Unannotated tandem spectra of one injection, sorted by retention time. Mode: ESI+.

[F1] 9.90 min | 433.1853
119.0856[24], 145.1013[22], 149.0962[24], 171.0804[23], 201.0910[25]
218.8057[32], 225.0913[27], 225.1272[22], 253.1225[23], 295.1324[31]
303.3354[45], 309.1483[24], 313.1068[22], 313.1425[22], 327.1216[23]
355.1537[28], 369.1691[23], 373.1259[28], 373.1650[34], 401.1593[51]
415.1749[49], 433.1834[1000]

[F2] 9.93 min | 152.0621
81.0704[19], 82.0657[11], 83.0497[12], 92.0582[14], 96.0892[17]
109.0649[15], 110.0686[13], 110.1050[12], 124.0758[16], 124.0840[27]
134.1048[19], 135.1162[12], 148.9774[15], 152.0622[1000]

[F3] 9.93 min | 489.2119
95.0498[32], 107.0859[31], 109.0651[38], 119.0858[31], 121.0652[31]
123.0808[34], 149.0963[32], 161.0963[34], 173.0965[36], 175.0758[35]
183.1168[31], 189.0908[31], 237.1274[30], 269.1176[30], 303.3435[54]
415.1749[30], 445.2179[37], 457.1496[32], 457.1842[65], 471.2022[39]
471.2376[57], 489.2101[1000]

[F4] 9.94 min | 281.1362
167.0858[7], 179.0856[7], 193.1013[11], 195.1166[7], 207.1165[17]
211.1117[14], 218.8329[13], 221.0961[12], 221.1324[26], 225.0912[9]
225.1277[10], 235.1115[9], 235.1478[21], 237.1277[7], 239.1063[16]
249.0904[7], 253.0859[11], 253.1224[20], 253.1581[15], 263.1067[13]
263.1433[13], 281.1361[1000]

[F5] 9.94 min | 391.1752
173.0962[46], 211.1119[45], 225.1275[39], 227.1068[40], 229.1227[40]
239.1070[40], 243.1016[39], 253.1223[53], 257.1174[52], 271.1327[40]
281.1175[40], 285.1123[39], 285.1489[42], 299.1279[56], 303.3447[39]
313.1429[61], 331.1147[48], 331.1506[91], 341.1387[39], 345.1697[36]
359.1468[67], 391.1736[1000]

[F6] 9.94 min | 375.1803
213.1274[39], 223.1119[52], 227.1069[53], 241.1226[54], 245.1176[40]
255.1018[62], 255.1380[63], 269.1176[50], 269.1538[50], 283.0966[40]
283.1333[53], 287.1272[41], 297.1121[48], 297.1486[67], 301.1417[42]
315.1218[80], 315.1577[108], 329.1729[47], 343.1156[45], 343.1548[68]
357.1678[64], 375.1790[1000]

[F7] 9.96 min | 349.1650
187.1120[61], 201.0910[68], 215.1070[59], 229.0864[82], 229.1221[62]
243.1026[77], 243.1383[70], 247.1485[54], 257.1175[64], 261.1122[61]
271.0973[61], 271.1328[73], 275.1278[70], 275.1437[55], 289.1076[88]
289.1230[85], 289.1434[119], 317.1002[63], 317.1363[94], 321.1508[73]
331.1505[78], 349.1633[1000]

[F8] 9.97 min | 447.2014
105.0703[31], 123.0809[33], 135.0806[31], 219.1690[52], 225.0911[33]
227.1067[32], 239.1073[33], 241.1216[31], 265.1224[33], 281.1173[38]
303.3373[72], 309.1487[38], 313.1437[32], 323.1650[39], 369.1694[44]
387.1433[42], 387.1808[32], 397.1642[32], 403.1714[31], 415.1740[52]
429.1908[61], 447.1991[1000]

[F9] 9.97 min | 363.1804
187.1122[68], 211.1118[65], 215.1068[106], 229.1225[81], 239.1067[67]
243.1022[71], 243.1380[60], 257.1171[78], 271.0962[95], 271.1334[82]
285.1120[67], 285.1486[69], 289.1069[67], 303.1205[97], 303.1383[80]
303.1589[116], 303.3378[68], 317.1745[66], 331.1151[70], 331.1519[86]
345.1664[89], 363.1787[1000]

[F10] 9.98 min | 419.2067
161.0963[72], 189.0913[66], 211.1124[67], 218.8774[80], 225.1275[59]
257.1172[62], 267.1021[57], 267.1381[72], 271.1328[61], 281.1174[81]
295.1331[64], 299.1278[74], 303.3277[57], 313.1433[70], 341.1374[80]
341.1750[57], 359.1460[78], 359.1839[86], 387.1433[90], 387.1805[61]
401.1588[83], 419.2048[1000]

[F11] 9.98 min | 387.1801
225.1273[38], 227.1069[38], 239.1064[44], 253.1223[63], 267.1015[61]
267.1379[66], 281.1174[62], 281.1539[51], 295.1332[50], 299.1270[43]
299.1642[43], 303.3373[42], 309.1484[58], 313.1421[53], 327.1221[84]
327.1581[101], 341.1376[38], 341.1746[70], 355.1164[47], 355.1527[70]
369.1689[86], 387.1790[1000]

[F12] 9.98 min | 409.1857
157.1015[98], 177.0911[102], 183.1173[94], 201.0913[121], 211.1121[95]
215.1072[107], 217.0864[94], 257.1175[99], 261.1279[95], 303.1394[170]
303.1773[120], 307.1338[118], 321.1492[115], 335.1646[109], 349.1443[138]
349.1826[202], 363.1591[122], 363.1954[119], 381.1707[99], 391.1910[109]
391.2263[92], 409.1819[1000]

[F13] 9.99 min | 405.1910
177.0912[39], 211.1121[37], 225.0914[42], 225.1276[38], 253.1230[44]
267.1383[58], 271.0966[45], 281.1542[45], 285.1487[50], 299.1283[45]
299.1645[42], 303.3381[69], 313.1077[47], 313.1423[66], 327.1221[53]
327.1579[58], 345.1308[71], 345.1675[59], 373.1292[43], 373.1631[62]
387.1793[50], 405.1894[1000]

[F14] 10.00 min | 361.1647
157.1013[53], 199.1119[58], 227.1068[65], 241.1225[87], 255.1018[57]
255.1383[71], 269.1177[68], 269.1536[51], 273.1113[64], 273.1479[51]
283.1330[92], 287.1277[55], 287.1642[58], 301.1057[72], 301.1422[131]
301.1775[60], 303.3336[52], 315.1572[65], 329.1366[80], 329.1734[76]
343.1527[97], 361.1625[1000]

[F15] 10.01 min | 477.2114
53.0222[34], 53.0234[33], 93.0705[37], 95.0497[29], 109.1017[28]
123.0808[31], 135.0808[34], 161.0962[38], 175.1120[28], 199.1117[28]
203.0699[31], 207.1024[28], 223.1119[40], 303.3273[27], 303.3443[29]
307.1329[29], 325.1429[38], 353.1382[27], 357.1684[31], 371.1481[28]
417.1528[30], 477.2099[1000]

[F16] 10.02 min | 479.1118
67.0551[190], 79.0549[306], 91.0549[285], 93.0705[349], 105.0705[246]
107.0861[212], 117.0704[227], 119.0860[257], 121.0652[152], 127.0394[166]
131.0859[215], 133.1016[229], 135.0808[278], 143.0860[148], 157.1015[183]
163.0755[183], 169.1014[159], 171.1172[148], 211.1484[217], 218.1499[252]
303.3442[291], 479.1116[1000]

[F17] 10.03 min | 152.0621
68.0585[11], 81.0706[16], 96.0895[11], 106.0739[15], 109.0654[15]
110.0686[16], 110.1050[12], 124.0760[22], 124.0841[30], 124.1126[13]
124.1205[18], 134.0604[20], 134.1048[19], 149.0695[12], 152.0623[1000]

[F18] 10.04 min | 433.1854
109.0652[25], 119.0858[29], 173.0963[25], 211.1120[33], 215.1069[25]
218.1644[49], 223.1117[25], 239.1067[32], 247.1446[30], 253.1220[26]
281.1169[28], 295.1334[34], 299.1275[25], 303.3394[59], 313.1431[24]
327.1582[26], 341.1385[24], 341.1745[23], 373.1278[29], 373.1642[41]
401.1593[34], 433.1836[1000]

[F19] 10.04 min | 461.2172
107.0860[50], 173.0967[44], 187.0755[40], 213.0913[43], 218.8029[56]
253.1219[55], 285.1124[40], 295.1328[46], 303.3270[54], 303.3483[55]
307.1328[39], 323.1276[54], 337.1436[47], 351.1594[45], 383.1472[45]
387.1798[44], 411.1432[40], 417.1869[44], 429.1545[60], 429.1910[68]
443.2063[55], 461.2150[1000]

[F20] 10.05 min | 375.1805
195.1168[41], 213.1272[41], 227.1067[59], 241.1224[62], 255.1019[60]
255.1379[72], 269.1181[57], 269.1538[44], 283.1326[71], 287.1277[51]
297.1124[55], 297.1482[62], 301.1425[68], 315.1219[79], 315.1576[107]
329.1362[44], 329.1730[55], 343.1169[63], 343.1534[82], 357.1307[43]
357.1686[84], 375.1793[1000]

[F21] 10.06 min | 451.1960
95.0862[49], 109.0653[41], 109.1017[40], 133.1012[55], 147.0804[42]
173.0962[42], 175.1120[42], 193.0860[39], 195.1171[42], 201.0915[44]
209.1331[40], 215.1072[60], 223.1116[40], 243.1017[51], 289.2926[53]
299.1284[47], 303.1383[50], 303.3354[126], 321.1497[48], 391.1520[44]
419.1669[41], 451.1942[1000]

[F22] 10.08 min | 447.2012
95.0497[33], 107.0860[32], 161.0964[32], 189.0912[34], 211.1123[29]
215.1065[27], 227.1069[27], 241.1226[30], 249.1271[27], 281.1537[35]
295.1325[32], 303.3393[38], 309.1483[30], 313.1432[32], 327.1226[35]
341.1743[27], 369.1700[44], 387.1811[44], 401.1950[32], 415.1753[61]
429.1907[39], 447.1990[1000]

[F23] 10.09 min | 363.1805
173.0966[63], 215.1063[73], 225.1275[60], 229.1221[58], 243.1026[84]
243.1385[77], 257.1180[79], 271.0975[56], 271.1326[57], 275.1266[75]
285.1117[61], 285.1475[76], 289.1421[59], 303.1202[115], 303.1374[72]
303.1581[103], 303.3375[67], 317.1737[67], 331.1157[71], 331.1523[98]
345.1649[67], 363.1776[1000]

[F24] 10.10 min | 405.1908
119.0860[47], 185.0964[41], 199.1118[40], 201.0912[38], 211.1118[41]
225.1276[39], 239.1069[46], 243.1380[41], 257.1174[46], 267.1019[42]
285.1485[60], 299.1276[48], 303.3359[52], 313.1435[41], 327.1221[38]
327.1589[41], 331.1532[39], 345.1323[42], 345.1667[66], 373.1648[50]
387.1763[61], 405.1892[1000]

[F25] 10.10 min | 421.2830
119.0859[456], 133.1015[364], 135.0807[431], 143.0858[439], 171.1169[365]
173.0961[420], 175.0753[413], 203.1064[382], 215.1061[370], 227.1065[422]
233.1161[378], 241.1227[408], 251.1068[425], 262.2540[1000], 269.1174[553]
283.1332[386], 289.2931[631], 301.1427[400], 303.3427[599], 305.1363[454]
343.1535[359], 389.1586[549]

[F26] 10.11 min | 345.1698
211.1117[56], 225.1277[65], 239.1070[58], 239.1433[54], 243.1382[59]
253.1222[59], 257.1164[66], 257.1536[60], 259.1331[65], 267.1380[74]
271.1331[83], 271.1693[55], 285.1121[100], 285.1487[154], 287.1279[132]
299.1641[76], 303.0966[71], 303.1582[69], 313.1057[49], 313.1421[61]
327.1590[96], 345.1686[1000]

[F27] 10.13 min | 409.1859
147.0807[92], 171.0807[87], 171.1170[104], 173.0964[102], 181.1012[90]
201.0913[104], 235.1121[109], 257.1175[96], 261.1277[88], 293.1541[125]
303.1385[105], 303.1747[86], 331.1694[95], 335.1649[123], 349.1436[127]
349.1798[111], 363.1948[131], 377.1751[102], 381.1700[110], 391.1920[104]
391.2283[102], 409.1811[1000]

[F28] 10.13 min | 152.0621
67.0549[18], 84.8670[15], 94.0301[14], 96.0894[21], 106.0736[21]
108.0894[16], 109.0651[16], 110.0685[18], 110.1049[31], 110.1287[13]
124.0841[34], 124.1202[26], 125.8694[13], 134.0680[17], 143.0521[15]
152.0621[1000]

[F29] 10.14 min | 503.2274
55.9127[37], 95.0862[44], 109.0654[41], 119.0858[46], 123.0809[36]
145.1015[41], 159.0810[55], 161.0962[38], 177.0911[41], 181.0857[38]
185.0960[36], 217.9443[107], 227.1076[38], 239.1434[37], 277.1225[37]
303.3434[114], 383.1490[37], 471.1632[62], 471.2041[66], 485.2149[65]
485.2528[42], 503.2264[1000]

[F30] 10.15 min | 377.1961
135.0807[61], 187.1119[55], 199.1117[75], 211.1119[65], 229.1225[57]
239.1065[62], 243.1021[68], 257.1173[103], 271.1328[76], 285.1117[76]
299.1276[90], 303.1589[91], 303.3397[70], 317.1355[125], 317.1543[55]
317.1743[85], 331.1534[66], 345.1318[97], 345.1684[116], 359.1461[74]
359.1820[70], 377.1945[1000]

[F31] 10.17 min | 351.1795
203.1068[26], 213.0913[27], 218.8286[31], 231.1019[29], 249.1277[41]
259.0965[27], 263.1060[31], 263.1433[46], 277.1227[43], 277.1590[34]
291.1042[36], 291.1221[30], 291.1386[94], 291.1740[33], 305.1560[41]
309.1495[29], 319.1335[27], 323.1281[26], 323.1638[50], 333.1513[29]
333.1880[28], 351.1783[1000]

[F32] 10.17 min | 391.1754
211.1118[59], 215.1072[39], 225.1277[62], 227.1072[38], 229.1227[43]
239.1071[49], 243.1019[52], 253.1228[48], 257.1180[42], 267.1383[41]
271.1334[69], 285.1481[46], 299.1276[53], 303.3430[47], 313.1070[39]
313.1426[59], 317.1385[42], 331.1169[40], 331.1512[94], 359.1469[73]
373.1646[42], 391.1740[1000]

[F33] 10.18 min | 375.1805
213.0913[39], 213.1277[39], 223.1116[52], 227.1064[51], 241.1222[57]
255.1017[57], 255.1382[66], 269.1170[49], 269.1535[57], 283.1329[63]
287.1271[49], 287.1637[44], 297.1122[44], 297.1481[70], 301.1427[62]
315.1207[67], 315.1570[106], 329.1725[58], 343.1157[40], 343.1528[76]
357.1684[74], 375.1790[1000]

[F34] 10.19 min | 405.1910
199.1123[57], 213.0915[42], 219.1455[46], 225.0914[48], 225.1281[40]
227.1070[43], 239.1071[40], 239.1434[49], 267.1018[47], 271.1335[42]
285.1123[48], 285.1490[41], 299.1282[50], 299.1647[47], 313.1077[41]
327.1231[43], 331.1542[48], 345.1305[66], 345.1670[74], 373.1283[45]
373.1625[73], 405.1895[1000]

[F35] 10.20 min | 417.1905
173.0961[31], 197.0967[35], 251.1431[30], 269.1179[31], 279.1382[36]
283.1328[34], 297.1131[44], 297.1487[43], 303.3277[30], 311.1279[38]
311.1644[31], 325.1436[43], 339.1227[30], 339.1587[45], 343.1543[31]
357.1310[47], 357.1688[66], 367.1545[33], 371.1857[38], 385.1636[58]
399.1801[73], 417.1892[1000]

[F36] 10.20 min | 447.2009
95.0862[27], 105.0704[29], 119.0858[29], 159.1171[28], 175.0758[27]
213.0912[27], 223.1120[32], 225.1270[35], 241.1221[28], 267.1021[34]
267.1380[30], 295.1330[28], 309.1479[28], 313.1431[34], 323.1646[29]
327.1236[28], 369.1689[31], 387.1799[37], 415.1392[48], 415.1747[32]
429.1900[40], 447.1993[1000]

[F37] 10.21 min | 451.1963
83.0498[32], 95.0497[38], 95.0861[38], 109.0651[33], 123.0807[34]
133.1018[33], 145.1014[40], 147.0806[37], 159.0808[41], 161.0597[32]
161.0964[41], 175.0757[37], 185.0966[38], 201.1275[33], 215.1070[36]
219.7683[32], 225.0910[48], 225.1273[50], 257.1176[44], 303.3340[64]
419.1708[49], 451.1943[1000]

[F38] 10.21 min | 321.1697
173.0964[49], 187.1118[40], 201.0914[52], 215.1072[48], 229.1228[46]
243.1025[43], 243.1382[51], 247.1115[43], 261.1122[65], 261.1273[78]
261.1484[68], 261.1640[55], 275.1430[53], 275.1641[45], 279.1386[48]
289.1064[47], 289.1430[49], 293.1173[50], 293.1543[57], 303.1383[55]
303.1589[41], 321.1680[1000]

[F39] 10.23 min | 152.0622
62.0280[11], 95.0494[14], 95.0864[14], 96.0894[16], 97.9266[10]
106.0737[13], 109.0655[14], 110.0686[14], 110.1047[12], 112.0549[12]
124.0759[12], 124.0840[23], 124.1131[11], 124.1201[17], 152.0622[1000]

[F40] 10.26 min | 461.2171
107.0861[34], 145.1011[38], 149.0963[35], 173.0962[34], 185.0959[36]
191.1066[38], 239.1070[34], 241.1226[33], 253.1228[36], 267.1379[34]
303.3387[46], 309.1126[33], 309.1491[34], 323.1280[33], 341.1377[34]
351.1589[33], 369.1690[33], 383.1849[39], 411.1802[40], 429.1898[42]
443.2053[68], 461.2148[1000]

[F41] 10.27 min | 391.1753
159.0806[44], 211.1121[43], 225.0912[41], 225.1276[47], 229.1226[41]
243.1017[40], 243.1385[39], 253.1222[48], 257.1174[54], 267.1379[41]
271.1330[52], 281.1176[43], 285.1124[40], 285.1485[42], 299.1269[56]
303.3319[42], 313.1429[51], 317.1355[48], 331.1330[43], 331.1499[87]
359.1479[76], 391.1737[1000]

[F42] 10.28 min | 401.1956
173.0963[27], 225.1274[31], 253.1221[32], 267.1017[26], 267.1373[35]
281.1176[36], 281.1541[40], 295.1324[40], 309.1129[26], 309.1490[41]
323.1283[28], 323.1635[46], 327.1598[26], 341.1373[58], 341.1746[66]
355.1526[28], 355.1898[29], 369.1328[44], 369.1684[34], 383.1481[39]
383.1856[53], 401.1946[1000]

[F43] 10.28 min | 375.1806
213.0906[49], 213.1276[49], 227.1069[59], 241.1223[55], 255.1015[78]
255.1379[65], 269.1175[67], 269.1533[49], 273.1124[43], 283.0967[44]
283.1331[76], 297.1122[47], 297.1481[84], 301.1421[58], 303.3409[49]
315.1213[82], 315.1577[118], 329.1731[73], 343.1159[53], 343.1522[83]
357.1682[88], 375.1791[1000]

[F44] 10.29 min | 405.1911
173.0963[41], 185.0961[46], 215.1070[38], 219.9712[47], 225.1279[44]
239.1074[38], 253.1223[43], 267.1019[40], 267.1384[38], 281.1175[39]
285.1123[44], 285.1487[53], 303.3363[56], 327.1591[49], 331.1541[45]
345.1324[39], 345.1682[76], 355.1544[39], 359.1854[40], 373.1650[78]
387.1802[54], 405.1894[1000]

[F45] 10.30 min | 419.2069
157.1014[45], 171.1172[48], 173.0964[51], 215.1072[55], 253.1227[48]
271.1335[47], 281.1181[55], 281.1535[52], 288.2892[47], 289.2930[97]
299.1266[71], 303.3307[51], 327.1225[44], 341.1382[53], 341.1750[48]
345.1331[45], 359.1454[74], 359.1857[47], 375.1781[45], 387.1435[57]
387.1804[45], 419.2049[1000]

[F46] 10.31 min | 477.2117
53.0220[40], 53.0234[34], 95.0496[38], 95.0861[42], 119.0858[54]
121.1012[34], 123.0808[38], 145.1013[41], 147.0808[36], 151.0755[35]
159.0804[36], 161.0598[34], 175.1122[35], 195.1168[35], 199.1118[37]
203.1068[39], 229.1223[37], 267.1380[35], 303.3441[38], 433.1855[36]
445.1824[61], 477.2094[1000]

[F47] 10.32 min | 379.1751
161.0962[73], 173.0956[59], 199.1109[60], 213.1270[57], 223.1108[70]
227.1071[71], 241.1214[61], 245.1164[69], 259.1320[73], 269.1163[66]
277.1210[62], 287.1282[71], 291.1383[77], 301.1425[76], 305.1160[59]
305.1552[83], 319.1317[109], 319.1522[67], 319.1713[113], 333.1471[65]
351.1965[69], 379.1712[1000]

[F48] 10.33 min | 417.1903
199.1122[32], 218.2672[46], 227.1068[34], 265.1221[43], 269.1537[30]
283.1328[30], 293.1540[29], 297.1494[47], 303.3346[47], 311.1281[29]
311.1636[28], 325.1066[32], 325.1436[35], 339.1595[41], 343.1546[29]
357.1306[38], 357.1695[55], 371.1855[36], 385.1647[57], 399.1806[43]
399.2163[37], 417.1891[1000]

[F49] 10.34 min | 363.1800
169.1009[49], 197.0961[51], 211.1120[60], 215.1069[62], 217.9356[56]
229.0861[51], 229.1220[66], 243.1010[54], 243.1381[67], 257.1167[67]
261.1267[50], 271.0964[55], 271.1332[68], 275.1428[60], 285.1488[69]
289.1427[50], 303.1204[82], 303.1379[83], 303.1585[71], 331.1522[82]
345.1652[57], 363.1777[1000]

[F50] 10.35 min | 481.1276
67.0549[198], 79.0549[303], 81.0705[160], 93.0705[214], 95.0860[178]
105.0702[229], 107.0860[167], 111.0811[194], 119.0859[249], 127.0579[177]
131.0857[215], 133.1014[280], 143.0527[212], 143.0702[260], 145.1013[254]
147.1170[178], 157.1014[156], 159.1171[192], 171.1167[223], 179.1069[207]
303.3380[183], 481.1281[1000]

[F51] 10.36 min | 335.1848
173.0962[23], 187.1117[18], 201.0910[22], 215.1066[28], 229.1224[23]
243.1015[21], 247.1116[20], 247.1481[22], 257.1178[25], 261.1273[24]
275.1066[34], 275.1271[45], 275.1431[40], 275.1635[21], 289.1426[19]
289.1585[25], 303.1211[26], 303.1581[22], 307.1340[20], 307.1700[28]
317.1536[19], 335.1829[1000]

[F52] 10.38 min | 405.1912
157.1014[37], 161.0962[39], 173.0964[48], 187.1119[49], 218.8290[55]
227.1070[43], 243.1016[39], 253.1222[40], 267.1382[42], 271.1331[41]
285.1126[40], 285.1486[43], 299.1278[40], 303.3305[45], 313.1434[45]
327.1223[38], 345.1302[61], 345.1697[51], 373.1266[51], 373.1641[45]
387.1780[56], 405.1891[1000]

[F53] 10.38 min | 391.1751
159.0806[42], 171.1170[44], 173.0963[49], 197.0964[50], 211.1117[65]
215.1069[43], 239.1068[51], 243.1015[47], 253.1221[51], 257.1169[44]
267.1379[42], 271.0963[43], 271.1326[55], 285.1472[55], 299.1283[57]
303.3367[79], 313.1426[69], 317.1378[52], 331.1174[49], 331.1500[96]
373.1628[49], 391.1733[1000]

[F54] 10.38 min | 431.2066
135.0807[36], 187.1120[33], 203.1069[32], 211.1119[32], 219.7732[38]
251.1062[32], 279.1379[37], 283.1326[35], 303.3337[48], 311.1283[37]
311.1638[39], 325.1437[54], 339.1591[43], 353.1752[46], 357.1684[39]
367.1535[32], 371.1460[55], 371.1844[59], 399.1442[41], 399.1796[70]
413.1953[67], 431.2048[1000]

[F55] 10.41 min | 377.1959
201.0915[69], 211.1118[88], 215.1070[79], 225.0914[89], 225.1275[71]
229.1224[108], 239.1071[94], 243.1021[95], 243.1389[88], 253.1220[75]
257.1176[93], 271.1327[82], 299.1268[99], 303.1228[85], 317.1381[134]
317.1547[71], 317.1745[94], 345.1294[88], 345.1671[95], 359.1447[79]
359.1853[69], 377.1946[1000]

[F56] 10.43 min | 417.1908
107.0860[30], 135.0807[31], 201.0914[35], 215.1069[33], 226.2169[32]
237.1274[35], 251.1434[32], 269.1175[32], 279.1383[37], 283.1331[31]
297.1123[33], 297.1488[34], 329.1744[31], 339.1597[39], 343.1543[33]
357.1317[35], 357.1682[58], 357.2065[37], 371.1856[38], 385.1647[54]
399.1807[52], 417.1894[1000]

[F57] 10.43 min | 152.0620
54.0372[12], 96.0894[17], 106.0735[16], 107.0860[12], 107.0902[10]
109.0655[17], 109.1019[12], 110.0608[12], 110.0686[26], 110.1050[15]
124.0760[22], 124.0841[25], 124.1202[13], 134.1046[18], 152.0622[1000]

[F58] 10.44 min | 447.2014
95.0861[25], 119.0863[29], 123.0808[29], 133.1014[26], 149.0965[26]
173.0964[25], 185.1328[37], 187.1120[25], 201.0914[30], 209.1336[27]
218.1611[54], 253.1231[27], 267.1390[25], 281.1542[25], 303.3409[73]
309.1488[30], 369.1709[33], 387.1801[46], 415.1397[30], 415.1752[60]
429.1927[25], 447.1999[1000]

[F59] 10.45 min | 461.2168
93.0705[33], 95.0861[50], 107.0861[43], 123.0810[37], 133.1014[35]
143.0856[34], 145.1017[32], 149.0962[33], 171.1169[32], 173.0962[35]
175.0751[34], 189.0910[35], 213.0916[31], 225.1276[31], 241.1228[37]
267.1379[35], 281.1541[31], 281.2671[57], 429.1541[49], 429.1935[49]
443.2055[47], 461.2153[1000]

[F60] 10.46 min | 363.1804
187.1118[53], 197.0966[48], 211.1121[48], 229.1226[66], 243.1018[58]
243.1382[53], 257.1173[77], 271.0963[46], 271.1334[68], 275.1643[48]
285.1123[54], 285.1482[51], 289.1428[54], 303.1217[79], 303.1378[56]
303.1583[88], 317.1708[53], 331.1154[52], 331.1515[65], 335.1658[59]
345.1648[68], 363.1776[1000]

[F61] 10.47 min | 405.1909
119.0860[33], 135.0808[32], 159.0807[35], 161.0963[41], 173.0964[35]
211.1122[40], 225.1280[37], 241.1226[37], 253.1229[42], 257.1169[35]
267.1384[34], 271.1330[41], 281.1540[44], 299.1281[36], 313.1072[33]
327.1592[44], 331.1535[33], 345.1326[44], 345.1664[48], 373.1279[34]
373.1642[65], 405.1894[1000]

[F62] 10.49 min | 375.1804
185.0962[47], 211.1117[44], 213.0909[52], 213.1272[51], 223.1116[44]
227.1063[54], 237.1279[54], 241.1223[64], 255.1018[65], 255.1380[76]
269.1171[64], 283.1329[71], 287.1275[45], 297.1486[67], 301.1424[60]
315.1215[82], 315.1569[92], 329.1725[61], 343.1166[52], 343.1530[106]
357.1667[71], 375.1788[1000]

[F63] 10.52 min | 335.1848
173.0964[20], 187.1120[20], 215.1068[28], 243.1019[22], 243.1384[19]
247.1118[18], 257.1171[21], 261.1272[22], 261.1637[18], 275.1068[21]
275.1271[29], 275.1429[39], 275.1638[29], 289.1586[24], 303.1212[22]
303.1591[29], 303.3381[18], 307.1333[20], 307.1703[29], 317.1538[22]
317.1743[18], 335.1830[1000]

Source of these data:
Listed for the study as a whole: Synechococcus, environmental samples
Acquired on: Orbitrap QExactive HF
Preparation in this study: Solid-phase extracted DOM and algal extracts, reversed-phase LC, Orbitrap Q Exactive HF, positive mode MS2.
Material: marine DOM
Project: DOM Interlab-LCMS 2021 - lab15
